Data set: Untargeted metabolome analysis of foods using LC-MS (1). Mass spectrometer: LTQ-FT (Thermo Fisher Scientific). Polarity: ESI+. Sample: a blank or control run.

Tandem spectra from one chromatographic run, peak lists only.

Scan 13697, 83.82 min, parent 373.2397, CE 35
    172.9586  0.06
    264.9730  0.12
    279.2269  0.14
    281.2502  0.10
    324.2383  0.07
    328.0611  0.05
    329.2517  0.05
    337.1230  0.10
    355.1998  1.00
    356.2381  0.05

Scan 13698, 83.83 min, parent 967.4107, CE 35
    399.7735  0.21
    554.4137  0.09
    608.8806  0.08
    842.7440  0.10
    848.8555  0.24
    904.1537  1.00
    905.7704  0.48
    930.0620  0.87
    949.0200  0.45
    950.1704  0.17

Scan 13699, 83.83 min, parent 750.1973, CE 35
    254.9406  1.00
    449.8946  0.28
    471.6728  0.52
    481.5311  0.36
    640.4914  0.36
    662.4910  0.35
    721.0036  0.32
    731.3815  0.34
    732.4160  0.94
    735.6194  0.57

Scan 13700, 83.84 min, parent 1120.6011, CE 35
    890.1719  0.46
    1111.0168  1.00

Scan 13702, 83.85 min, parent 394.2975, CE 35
    205.2178  0.18
    277.2924  0.24
    341.3438  1.00
    346.9928  0.14
    353.2272  0.23
    356.1859  0.23
    358.2350  0.16
    359.0225  0.13
    376.3967  0.52
    377.2178  0.33

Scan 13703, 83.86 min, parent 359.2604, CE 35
    207.1894  0.02
    247.2606  0.03
    251.1204  0.16
    265.1309  0.14
    323.2973  0.06
    341.1766  1.00
    349.9894  0.03

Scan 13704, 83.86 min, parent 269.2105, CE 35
    109.0483  0.04
    149.1789  0.03
    155.0309  0.06
    174.9756  0.04
    196.8194  0.07
    209.1704  0.06
    211.0735  0.06
    223.1231  0.06
    233.2064  0.09
    251.2128  1.00

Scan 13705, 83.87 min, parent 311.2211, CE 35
    159.0420  0.05
    253.1175  0.05
    276.9303  0.04
    279.2630  0.03
    295.2531  1.00
    298.0763  0.03

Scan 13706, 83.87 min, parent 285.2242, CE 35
    142.8647  0.04
    146.9344  0.05
    169.2181  0.05
    170.9263  0.05
    183.0243  0.06
    184.8462  0.03
    207.0127  0.04
    225.0003  0.06
    249.1745  0.04
    267.1521  1.00

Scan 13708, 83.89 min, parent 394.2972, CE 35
    199.1832  0.10
    271.2184  0.11
    280.9999  0.10
    297.1862  0.25
    341.2078  0.75
    345.0250  0.18
    353.3165  0.11
    358.1281  0.19
    364.9460  0.12
    376.2975  1.00

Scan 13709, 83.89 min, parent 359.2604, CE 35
    247.1443  0.02
    251.2849  0.25
    265.2548  0.09
    291.0306  0.02
    315.2428  0.04
    323.1898  0.07
    340.1124  0.03
    341.3346  1.00

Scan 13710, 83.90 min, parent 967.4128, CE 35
    527.1004  0.17
    837.4844  0.14
    920.7614  0.06
    948.6177  1.00
    950.7903  0.04

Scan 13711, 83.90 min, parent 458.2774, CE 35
    258.9652  0.21
    285.9234  0.31
    394.1719  0.26
    409.2060  0.47
    412.2631  0.51
    414.9710  0.43
    417.9872  0.19
    439.4071  0.49
    440.2798  1.00
    441.4536  0.50

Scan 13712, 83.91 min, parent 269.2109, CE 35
    94.9321  0.08
    154.9073  0.06
    187.0984  0.05
    195.2347  0.06
    197.1329  0.04
    208.9993  0.07
    211.1200  0.08
    213.2256  0.06
    233.2486  0.06
    251.1055  1.00

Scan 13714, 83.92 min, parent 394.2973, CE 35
    198.9475  0.28
    227.2136  0.11
    229.0827  0.36
    247.0732  0.14
    291.0575  0.13
    313.6792  0.27
    323.3403  0.35
    341.3569  0.78
    376.4057  1.00
    377.4637  0.20

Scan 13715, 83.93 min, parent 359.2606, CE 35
    135.0779  0.02
    247.2824  0.03
    251.2844  0.17
    253.2934  0.02
    265.1399  0.08
    271.0446  0.02
    323.2290  0.05
    341.2752  1.00

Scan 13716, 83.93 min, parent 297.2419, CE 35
    183.0464  0.03
    197.0236  0.06
    233.2915  0.02
    237.1508  0.03
    239.1411  0.07
    251.1281  0.03
    255.1600  0.02
    261.3078  0.04
    279.2501  1.00

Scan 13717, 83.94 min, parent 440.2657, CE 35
    162.8686  0.15
    175.0494  0.28
    199.0707  0.20
    337.7039  0.08
    356.9890  0.09
    386.9314  0.29
    394.3707  0.27
    422.2826  1.00
    424.7714  0.15
    426.4754  0.12

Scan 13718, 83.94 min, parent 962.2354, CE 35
    727.6281  0.16
    847.4509  0.99
    943.7385  1.00

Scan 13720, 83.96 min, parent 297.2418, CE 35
    183.0246  0.02
    197.0792  0.05
    210.9761  0.04
    225.2346  0.02
    239.1899  0.10
    251.2891  0.03
    279.2621  1.00

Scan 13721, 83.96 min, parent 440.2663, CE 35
    183.0449  0.10
    227.0745  0.14
    283.0815  0.14
    325.3676  0.10
    386.9790  0.17
    394.0376  0.10
    404.8333  0.19
    417.8594  0.09
    422.2083  1.00
    423.4050  0.17

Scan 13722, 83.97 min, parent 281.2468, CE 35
    122.9971  0.09
    163.0789  0.12
    169.0098  0.09
    199.2332  0.15
    205.1517  0.07
    211.0325  0.07
    223.1599  0.06
    239.2041  0.15
    245.2288  0.62
    263.1378  1.00

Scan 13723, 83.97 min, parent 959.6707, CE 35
    454.2516  0.03
    502.6088  0.04
    859.9744  0.16
    875.0818  0.31
    885.5556  0.19
    900.8458  0.18
    941.6230  1.00

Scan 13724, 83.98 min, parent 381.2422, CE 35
    135.1709  0.05
    166.8354  0.04
    206.9429  0.04
    207.8253  0.07
    243.1361  0.04
    299.2950  0.07
    335.0893  0.08
    345.3140  0.06
    363.2603  1.00
    364.1891  0.08

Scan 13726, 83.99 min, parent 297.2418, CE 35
    182.9745  0.02
    197.0552  0.07
    211.0248  0.03
    221.2620  0.02
    233.1588  0.02
    237.2794  0.05
    239.2051  0.11
    255.2994  0.03
    261.3082  0.03
    279.2123  1.00

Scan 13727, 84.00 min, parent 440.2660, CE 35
    147.1494  0.31
    148.9805  0.30
    189.0523  0.39
    229.1298  0.09
    316.9736  0.12
    387.3090  0.17
    395.9682  0.50
    421.2878  0.26
    422.1413  1.00
    423.0459  0.49

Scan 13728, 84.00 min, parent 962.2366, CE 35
    304.0218  0.40
    768.6723  0.23
    827.2516  0.28
    836.9472  0.17
    933.5310  0.07
    935.2454  0.24
    943.5615  1.00

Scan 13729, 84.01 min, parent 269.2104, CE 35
    121.0539  0.04
    123.1391  0.04
    137.0184  0.05
    154.9766  0.06
    209.1152  0.07
    211.0790  0.09
    225.1436  0.06
    233.2208  0.11
    241.1860  0.07
    251.1816  1.00

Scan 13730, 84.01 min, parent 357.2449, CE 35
    213.1571  0.05
    255.2261  0.03
    263.1923  0.08
    310.8518  0.02
    316.2748  0.02
    321.2290  0.03
    333.3939  0.02
    339.2485  1.00
    340.1218  0.03
    348.8091  0.02

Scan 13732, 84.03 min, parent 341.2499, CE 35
    307.1935  0.10
    325.2447  1.00

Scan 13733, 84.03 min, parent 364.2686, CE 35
    113.0208  0.11
    148.8940  0.40
    225.1855  0.37
    313.1014  0.16
    328.0397  0.95
    328.7056  0.11
    333.0822  0.24
    346.2807  1.00
    347.2854  0.45
    349.2042  0.23

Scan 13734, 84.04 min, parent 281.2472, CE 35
    149.1537  0.06
    151.0646  0.07
    163.0832  0.08
    168.9584  0.06
    189.0573  0.06
    211.1302  0.09
    223.2376  0.12
    239.2264  0.11
    245.2705  0.48
    263.1812  1.00

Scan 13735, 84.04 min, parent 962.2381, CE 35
    318.7351  0.10
    846.4515  0.57
    871.7902  1.00
    918.6061  0.42
    923.3853  0.29

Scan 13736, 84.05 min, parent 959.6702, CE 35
    544.9160  0.19
    673.4447  1.00
    737.7375  0.54
    831.0862  0.29
    839.1630  0.32
    913.1037  0.12
    930.1088  0.90
    941.1929  0.21
    950.6661  0.33

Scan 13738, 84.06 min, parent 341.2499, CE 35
    135.1474  0.02
    217.0586  0.04
    231.1668  0.03
    245.1223  0.02
    247.2365  0.05
    299.1273  0.02
    305.2292  0.03
    323.3271  1.00

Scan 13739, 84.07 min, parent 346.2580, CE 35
    191.0567  0.20
    211.2260  0.22
    235.2585  0.19
    251.2592  0.25
    253.0995  0.41
    275.0686  0.57
    279.3129  0.44
    310.2494  0.48
    328.1588  1.00
    329.0692  0.47

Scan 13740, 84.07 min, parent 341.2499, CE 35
    131.0549  0.02
    259.1212  0.03
    301.2982  0.03
    307.1815  0.07
    325.2484  1.00

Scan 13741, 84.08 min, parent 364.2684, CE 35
    154.9305  0.11
    318.9248  0.81
    320.0113  1.00
    320.9072  0.14
    323.3129  0.18
    328.2434  0.11
    329.2364  0.24
    346.1518  0.40
    347.1373  0.17
    355.6799  0.30

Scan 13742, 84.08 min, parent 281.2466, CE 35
    109.0578  0.10
    134.9765  0.14
    163.0806  0.12
    169.0790  0.10
    197.1468  0.11
    199.1727  0.15
    211.1872  0.21
    239.1439  0.12
    245.2627  0.69
    263.1975  1.00

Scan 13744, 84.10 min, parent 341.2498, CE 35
    135.1515  0.03
    210.9989  0.02
    217.1101  0.04
    231.0454  0.03
    245.2406  0.03
    247.1967  0.04
    305.1573  0.03
    323.2824  1.00

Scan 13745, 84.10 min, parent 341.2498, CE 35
    325.2097  1.00

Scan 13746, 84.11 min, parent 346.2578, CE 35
    183.0913  0.34
    235.0945  0.35
    275.2200  0.50
    279.1705  0.32
    293.2221  0.60
    304.9357  0.34
    310.2253  1.00
    311.1823  0.69
    328.1478  0.84
    329.1773  0.78

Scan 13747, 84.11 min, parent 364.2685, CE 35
    181.1111  0.14
    241.1701  0.12
    270.7101  0.11
    279.1544  0.11
    280.9179  0.11
    297.1995  0.15
    318.7654  0.16
    319.9360  0.13
    346.0328  1.00
    347.0592  0.20

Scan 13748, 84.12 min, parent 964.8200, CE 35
    345.7253  0.16
    431.8950  0.12
    593.6846  0.50
    600.8849  0.44
    885.4477  0.65
    891.3275  0.16
    900.4902  1.00
    901.9034  0.82

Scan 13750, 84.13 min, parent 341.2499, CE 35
    149.0321  0.03
    217.1109  0.04
    231.0460  0.03
    247.2319  0.06
    299.2841  0.02
    305.2515  0.02
    323.2678  1.00

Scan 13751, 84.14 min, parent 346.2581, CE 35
    160.8963  0.28
    251.2804  0.35
    253.2003  0.28
    275.1837  0.51
    279.2914  1.00
    293.2732  0.45
    311.1394  0.46
    314.8378  0.50
    328.1014  0.68
    328.9194  0.94

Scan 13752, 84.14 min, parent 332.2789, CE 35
    197.0984  0.09
    223.0786  0.22
    227.2838  0.22
    237.2164  0.34
    279.0367  1.00
    283.0452  0.07
    301.3605  0.10
    314.1538  0.42
    315.0652  0.50
    324.7997  0.13

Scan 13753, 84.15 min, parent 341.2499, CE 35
    183.2110  0.02
    217.1484  0.02
    218.2246  0.04
    275.2014  0.02
    293.1067  0.17
    306.0795  0.04
    311.3098  0.04
    323.2135  0.29
    324.3226  1.00
    325.2054  0.02

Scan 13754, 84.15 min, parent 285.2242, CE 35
    142.9317  0.04
    156.9431  0.04
    168.9985  0.04
    185.1095  0.06
    197.0590  0.05
    207.0590  0.04
    225.1576  0.05
    239.1506  0.04
    243.2160  0.05
    267.1137  1.00

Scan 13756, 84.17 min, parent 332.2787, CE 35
    210.9654  0.22
    223.1172  0.20
    237.1298  0.30
    239.8713  0.15
    273.1865  0.18
    283.0768  0.21
    290.7881  0.19
    301.0074  0.39
    314.1871  0.44
    315.0296  1.00

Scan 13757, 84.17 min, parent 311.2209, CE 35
    211.1536  0.04
    253.1346  0.10
    265.0523  0.03
    269.2835  0.02
    275.1450  0.15
    293.2354  1.00

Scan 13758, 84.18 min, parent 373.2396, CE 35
    161.1689  0.06
    218.8484  0.05
    225.0909  0.05
    261.1135  0.07
    264.9739  0.07
    279.2198  0.29
    337.2402  0.05
    341.7067  0.08
    354.7118  0.13
    355.3175  1.00

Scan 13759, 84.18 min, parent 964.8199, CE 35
    464.8062  0.06
    657.6169  0.10
    746.5522  0.20
    831.4572  0.11
    862.4156  0.42
    888.4468  0.20
    895.9949  0.60
    919.6306  1.00
    937.2769  0.10

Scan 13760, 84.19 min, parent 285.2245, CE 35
    155.0696  0.03
    170.9863  0.06
    185.1332  0.03
    189.1715  0.03
    197.0571  0.03
    207.0487  0.05
    225.1671  0.03
    239.1473  0.04
    242.9687  0.03
    267.2441  1.00

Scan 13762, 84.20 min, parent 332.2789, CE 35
    169.0626  0.32
    190.8386  0.40
    221.1720  0.46
    223.2022  0.24
    243.2260  0.24
    279.2084  0.99
    283.1555  0.29
    296.2615  0.30
    314.1747  1.00
    315.0901  0.92

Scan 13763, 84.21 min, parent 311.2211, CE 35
    195.1123  0.04
    239.2737  0.03
    240.9935  0.03
    253.1402  0.07
    265.1677  0.02
    269.2751  0.03
    275.1947  0.12
    293.2157  1.00

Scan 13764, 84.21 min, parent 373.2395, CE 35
    173.0372  0.17
    176.9632  0.05
    261.2111  0.07
    265.0623  0.07
    279.2717  0.25
    281.2438  0.32
    324.2522  0.09
    336.9845  0.20
    355.2455  1.00
    364.2627  0.06

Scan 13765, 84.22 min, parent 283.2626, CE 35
    101.0331  0.12
    115.1270  0.14
    138.8681  0.12
    183.0957  0.08
    195.1074  0.07
    199.0946  0.08
    225.0308  0.11
    241.1856  0.14
    247.1779  0.18
    265.2746  1.00

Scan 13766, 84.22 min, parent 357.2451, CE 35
    263.2349  0.03
    269.0861  0.03
    315.7560  0.10
    339.2281  1.00
    348.3637  0.03

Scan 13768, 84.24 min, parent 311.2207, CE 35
    181.0684  0.03
    195.0266  0.03
    225.1908  0.04
    251.3134  0.03
    253.1015  0.05
    265.1817  0.02
    275.2717  0.17
    293.1989  1.00

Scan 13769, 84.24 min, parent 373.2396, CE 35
    125.1319  0.08
    161.0984  0.29
    195.1995  0.09
    279.3331  0.08
    281.1530  0.46
    324.1895  0.10
    337.1691  0.24
    355.1924  1.00
    356.1931  0.08
    363.8238  0.22

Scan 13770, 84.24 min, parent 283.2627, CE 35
    96.9815  0.04
    108.8946  0.05
    135.1354  0.06
    149.0996  0.05
    169.0556  0.08
    221.1050  0.06
    224.9851  0.18
    241.2067  0.08
    247.2847  0.35
    265.2080  1.00

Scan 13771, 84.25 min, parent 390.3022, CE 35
    341.3672  1.00
    354.3264  0.03
    355.2223  0.10
    359.2625  0.06

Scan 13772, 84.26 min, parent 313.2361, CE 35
    182.9907  0.05
    197.1525  0.03
    211.0276  0.03
    239.1970  0.05
    256.9457  0.04
    277.1387  0.06
    295.1617  1.00
    304.8164  0.02

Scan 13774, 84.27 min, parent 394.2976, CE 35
    198.8846  0.13
    204.2504  0.15
    255.1183  0.15
    282.2444  0.22
    283.3477  0.18
    341.2148  0.87
    359.2529  0.13
    373.1233  0.13
    376.2919  1.00
    377.3013  0.20

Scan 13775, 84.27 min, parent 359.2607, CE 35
    247.2354  0.07
    251.1815  0.15
    265.1327  0.12
    285.3455  0.02
    323.2087  0.05
    341.2896  1.00

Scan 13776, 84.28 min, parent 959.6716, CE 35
    535.2744  0.74
    562.2987  0.99
    772.6336  0.45
    814.9847  0.61
    923.3298  0.31
    928.1765  1.00

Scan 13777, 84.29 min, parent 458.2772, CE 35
    325.8988  0.14
    351.7847  0.18
    409.2923  0.13
    411.2827  0.12
    412.3013  0.24
    420.9856  0.16
    422.7422  0.20
    427.1205  0.14
    440.3233  1.00
    441.3626  0.18

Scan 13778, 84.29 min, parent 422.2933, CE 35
    265.3109  0.94
    272.9132  0.50
    279.2690  0.32
    337.3698  0.31
    355.2923  0.53
    357.0257  0.56
    372.6862  0.29
    373.3430  0.33
    387.1028  0.61
    404.2966  1.00

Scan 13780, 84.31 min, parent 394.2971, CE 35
    137.1566  0.04
    169.0350  0.07
    186.9315  0.11
    215.0464  0.08
    270.1068  0.06
    323.3816  0.14
    341.3416  1.00
    344.8943  0.22
    358.7918  0.05
    376.2461  0.49

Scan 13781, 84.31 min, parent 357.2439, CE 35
    239.2626  0.02
    247.2071  0.04
    251.3150  0.09
    265.1982  0.10
    315.1853  0.02
    323.2961  0.03
    324.1272  0.02
    341.2884  1.00

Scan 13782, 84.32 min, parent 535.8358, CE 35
    327.2263  0.23
    353.2499  0.13
    436.9254  0.24
    488.9890  0.17
    494.1546  0.14
    500.0641  0.32
    515.0657  0.23
    517.4910  1.00
    519.0582  0.36
    521.2120  0.19

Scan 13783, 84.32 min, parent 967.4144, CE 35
    596.8748  0.32
    909.7844  0.41
    921.6512  1.00
    949.6895  0.99

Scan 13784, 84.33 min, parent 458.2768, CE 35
    224.9827  0.18
    336.8724  0.18
    363.9776  0.22
    408.1143  0.27
    408.9945  0.33
    412.2434  0.62
    427.1439  0.22
    439.3112  0.35
    440.2428  1.00
    441.1977  0.25

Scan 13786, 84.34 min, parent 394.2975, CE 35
    257.0565  0.21
    328.1616  0.12
    331.2708  0.10
    341.2230  1.00
    345.1808  0.09
    358.3112  0.15
    359.0948  0.15
    376.1010  0.11
    376.9014  0.18
    387.0941  0.22

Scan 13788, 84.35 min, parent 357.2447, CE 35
    247.3045  0.06
    251.2395  0.21
    315.1127  0.05
    341.3340  1.00

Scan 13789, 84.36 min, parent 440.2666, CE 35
    332.9107  0.09
    353.4194  0.17
    387.0041  0.20
    393.6950  0.10
    399.1037  0.09
    403.2578  0.14
    404.1877  0.20
    404.8518  0.27
    421.2120  0.37
    422.1814  1.00

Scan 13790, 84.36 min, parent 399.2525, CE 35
    213.1217  0.10
    241.1701  0.23
    271.2092  0.17
    282.1470  0.20
    297.2336  0.16
    311.2251  0.57
    313.2289  0.11
    325.2741  0.27
    363.1901  0.18
    381.3165  1.00

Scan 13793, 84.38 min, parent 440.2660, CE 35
    227.0967  0.41
    281.3409  0.61
    339.2677  0.98
    341.3613  0.38
    353.3120  1.00
    386.7538  0.41
    404.7533  0.45
    409.3181  0.40
    422.0904  0.91
    423.2600  0.48

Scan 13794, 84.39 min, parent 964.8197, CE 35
    397.4164  0.34
    579.3950  0.96
    626.9940  0.45
    738.2839  0.36
    770.8204  0.73
    833.5720  0.14
    893.7054  0.31
    911.8915  0.92
    918.3611  1.00

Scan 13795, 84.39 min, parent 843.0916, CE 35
    555.4180  0.32
    721.0372  0.65
    805.4682  1.00
    806.0742  0.40
    824.6006  0.35
    825.4572  0.13

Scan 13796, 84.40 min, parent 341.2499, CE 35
    232.2443  0.04
    247.2786  0.03
    248.2647  0.12
    279.1765  0.04
    293.2119  0.21
    299.9214  0.05
    311.1107  0.13
    323.2040  0.23
    324.2505  1.00
    325.2971  0.04

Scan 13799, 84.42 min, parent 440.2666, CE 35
    168.9875  0.15
    175.0566  0.11
    295.1510  0.11
    346.1983  0.10
    353.3870  0.10
    366.1391  0.24
    394.2533  0.09
    399.0918  0.11
    405.2686  0.15
    422.0193  1.00

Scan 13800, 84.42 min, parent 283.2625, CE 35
    121.0451  0.05
    149.1676  0.05
    164.8878  0.05
    169.0812  0.04
    183.1058  0.05
    219.1687  0.07
    225.0131  0.11
    241.1443  0.05
    247.2553  0.24
    265.1960  1.00

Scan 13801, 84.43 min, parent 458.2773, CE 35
    201.0776  0.36
    412.1216  0.45
    417.0370  0.17
    421.3745  0.10
    423.1915  0.41
    427.0081  0.22
    430.1823  0.20
    439.3661  0.22
    440.2432  1.00
    441.1458  0.47

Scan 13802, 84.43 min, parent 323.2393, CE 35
    120.9756  0.37
    132.8886  0.44
    181.1084  0.33
    249.1340  0.42
    263.2031  0.42
    267.1630  0.61
    268.2061  0.43
    277.0560  0.39
    287.1544  0.33
    305.2360  1.00

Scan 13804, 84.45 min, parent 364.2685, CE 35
    123.0627  0.17
    153.0437  0.17
    163.0523  0.23
    209.1832  0.40
    314.7622  0.56
    329.1033  0.19
    341.0565  0.36
    346.1419  1.00
    347.1090  0.78
    349.4067  0.41

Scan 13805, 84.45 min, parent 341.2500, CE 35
    307.1743  0.08
    325.2501  1.00

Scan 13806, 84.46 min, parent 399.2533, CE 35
    241.0044  0.12
    277.2839  0.13
    283.2806  0.14
    297.2297  0.23
    311.2362  0.46
    324.8339  0.16
    339.4030  0.12
    353.1719  0.18
    363.3454  0.13
    381.2806  1.00

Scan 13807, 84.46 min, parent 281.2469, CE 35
    127.1262  0.06
    148.9597  0.15
    154.8551  0.07
    184.9481  0.09
    189.1693  0.06
    199.2305  0.10
    221.0289  0.08
    234.7352  0.09
    245.2650  0.74
    263.1614  1.00

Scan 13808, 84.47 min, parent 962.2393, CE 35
    255.2916  0.51
    697.6049  0.28
    758.6810  1.00
    915.8676  0.57
    925.7016  0.30

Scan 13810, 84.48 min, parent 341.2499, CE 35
    121.0159  0.02
    217.1280  0.02
    231.1664  0.03
    245.0427  0.02
    247.3078  0.07
    299.2186  0.03
    323.2411  1.00

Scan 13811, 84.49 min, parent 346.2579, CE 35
    140.9328  0.14
    153.1518  0.15
    183.0169  0.13
    193.2280  0.12
    234.8762  0.31
    236.9288  0.11
    275.0852  0.26
    293.2153  0.22
    328.0067  0.41
    329.1844  1.00

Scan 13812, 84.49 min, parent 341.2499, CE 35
    123.0417  0.02
    134.9364  0.02
    293.9112  0.02
    307.3173  0.07
    325.2510  1.00

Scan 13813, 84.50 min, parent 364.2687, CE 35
    262.2261  0.19
    283.1788  0.20
    314.8567  0.30
    319.2581  0.45
    323.2884  0.63
    328.3838  0.26
    329.2560  0.40
    346.0707  1.00
    346.6802  0.53
    347.3148  0.26

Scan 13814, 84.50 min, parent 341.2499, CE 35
    201.1900  0.02
    232.1145  0.02
    248.3083  0.03
    293.1766  0.15
    307.2289  0.02
    311.1270  0.06
    323.3211  0.22
    324.3681  1.00
    325.1784  0.07

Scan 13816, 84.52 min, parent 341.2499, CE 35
    216.9839  0.02
    247.2797  0.06
    299.0817  0.04
    305.1801  0.02
    323.3081  1.00

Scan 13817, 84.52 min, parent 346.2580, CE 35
    151.0304  0.14
    182.9613  0.12
    211.1382  0.11
    251.2804  0.26
    252.7596  0.15
    275.2125  0.26
    293.0906  0.36
    310.9322  0.20
    328.0388  0.49
    328.9662  1.00

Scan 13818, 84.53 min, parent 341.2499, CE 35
    307.3006  0.06
    325.2404  1.00

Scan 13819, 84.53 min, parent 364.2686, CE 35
    149.0699  0.24
    254.2597  0.26
    298.2546  0.37
    318.1512  0.56
    323.1889  0.37
    329.1338  0.28
    343.2445  0.33
    346.1729  1.00
    347.0279  0.76
    355.3559  0.35

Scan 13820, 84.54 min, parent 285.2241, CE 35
    128.9481  0.04
    154.9900  0.05
    168.9227  0.03
    170.9892  0.04
    184.9565  0.07
    197.0930  0.03
    207.2390  0.07
    243.2320  0.03
    249.2340  0.03
    267.1290  1.00

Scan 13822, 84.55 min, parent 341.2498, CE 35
    135.1422  0.04
    156.9814  0.02
    217.0814  0.03
    231.0618  0.05
    247.2177  0.11
    259.2267  0.03
    299.1598  0.03
    305.3565  0.06
    323.3600  1.00

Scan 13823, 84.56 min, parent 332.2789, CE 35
    225.0406  0.21
    237.0930  0.37
    242.9637  0.13
    279.3323  0.22
    301.1410  0.12
    305.1177  0.18
    311.8903  0.28
    314.3059  1.00
    315.1436  0.47
    323.1691  0.19

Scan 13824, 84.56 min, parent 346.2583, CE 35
    209.2208  0.27
    251.2755  0.29
    253.2134  0.26
    275.1420  0.64
    279.2388  0.40
    293.0772  0.45
    297.0441  0.25
    310.8997  0.56
    328.0259  0.82
    328.9760  1.00

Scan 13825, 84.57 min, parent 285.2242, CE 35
    143.0785  0.04
    155.0449  0.03
    156.9159  0.04
    168.9323  0.03
    171.1187  0.05
    184.9642  0.03
    207.2326  0.03
    243.0124  0.02
    249.2285  0.05
    267.2242  1.00

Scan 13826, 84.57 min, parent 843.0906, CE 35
    325.0782  0.15
    598.5095  0.04
    763.1288  0.07
    783.2923  0.09
    795.9932  0.31
    798.5687  0.11
    799.9635  0.32
    811.4725  1.00

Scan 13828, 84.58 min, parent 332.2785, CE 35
    206.1902  0.16
    221.1642  0.16
    236.7631  0.24
    249.8744  0.12
    253.0705  0.14
    279.1018  0.56
    300.7976  0.24
    314.0293  1.00
    315.0540  0.38
    323.3510  0.16

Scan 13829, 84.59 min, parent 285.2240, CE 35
    129.0527  0.04
    142.9022  0.06
    169.0256  0.03
    171.1599  0.05
    185.1075  0.07
    197.1257  0.05
    207.2115  0.05
    225.0628  0.05
    249.2049  0.05
    267.2231  1.00

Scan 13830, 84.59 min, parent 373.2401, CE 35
    156.9534  0.06
    161.0790  0.05
    173.1456  0.04
    182.7979  0.04
    248.9849  0.03
    279.2524  0.31
    281.2572  0.31
    332.1506  0.06
    354.7079  0.34
    355.3615  1.00

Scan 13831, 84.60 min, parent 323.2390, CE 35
    132.9266  0.15
    163.1154  0.18
    168.9864  0.28
    183.0679  0.16
    197.0106  0.16
    276.8580  0.25
    280.9347  0.19
    287.2508  0.20
    295.0852  0.16
    305.0595  1.00

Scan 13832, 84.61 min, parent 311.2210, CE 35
    146.0120  0.04
    167.1065  0.03
    233.2058  0.04
    251.2658  0.04
    253.2596  0.07
    269.1588  0.03
    275.2458  0.08
    280.9544  0.03
    283.2809  0.03
    293.2047  1.00

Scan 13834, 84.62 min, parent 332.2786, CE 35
    162.8741  0.39
    173.0642  0.23
    248.9763  0.23
    276.3432  0.29
    279.2076  0.43
    283.1019  0.65
    301.2871  0.22
    313.7011  0.28
    314.3520  0.83
    315.1850  1.00

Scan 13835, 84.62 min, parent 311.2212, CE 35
    196.9399  0.02
    211.0164  0.02
    253.1782  0.05
    266.9606  0.02
    275.2151  0.06
    293.1616  1.00

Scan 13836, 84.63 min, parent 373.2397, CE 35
    142.9479  0.12
    173.2036  0.10
    265.0265  0.13
    273.1465  0.23
    279.1995  0.21
    281.3061  0.55
    312.9832  0.24
    327.0100  0.16
    354.8183  0.35
    355.4361  1.00

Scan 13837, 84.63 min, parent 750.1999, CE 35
    468.4591  0.20
    490.1229  0.35
    594.5995  0.54
    600.3958  1.00
    630.4464  0.26
    650.2759  0.75
    651.9453  0.42
    672.6341  0.26
    731.3654  0.30
    735.4982  0.46

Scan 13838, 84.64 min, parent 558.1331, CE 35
    268.8867  0.69
    323.3458  0.28
    463.3821  0.35
    497.3442  0.22
    499.3237  0.36
    526.4024  0.22
    527.6101  1.00
    537.3478  0.93
    539.5956  0.38
    553.3958  0.34

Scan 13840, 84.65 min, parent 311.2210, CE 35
    196.9450  0.02
    226.9331  0.02
    237.1258  0.02
    251.2095  0.02
    253.1161  0.10
    265.1576  0.04
    269.9701  0.03
    275.0710  0.15
    283.1674  0.03
    293.1286  1.00

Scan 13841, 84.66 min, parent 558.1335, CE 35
    309.1569  0.15
    336.3936  0.09
    488.3759  0.14
    494.1053  0.11
    516.9340  0.16
    525.8513  0.22
    537.2325  0.28
    539.1722  0.23
    540.0156  1.00
    543.4190  0.17
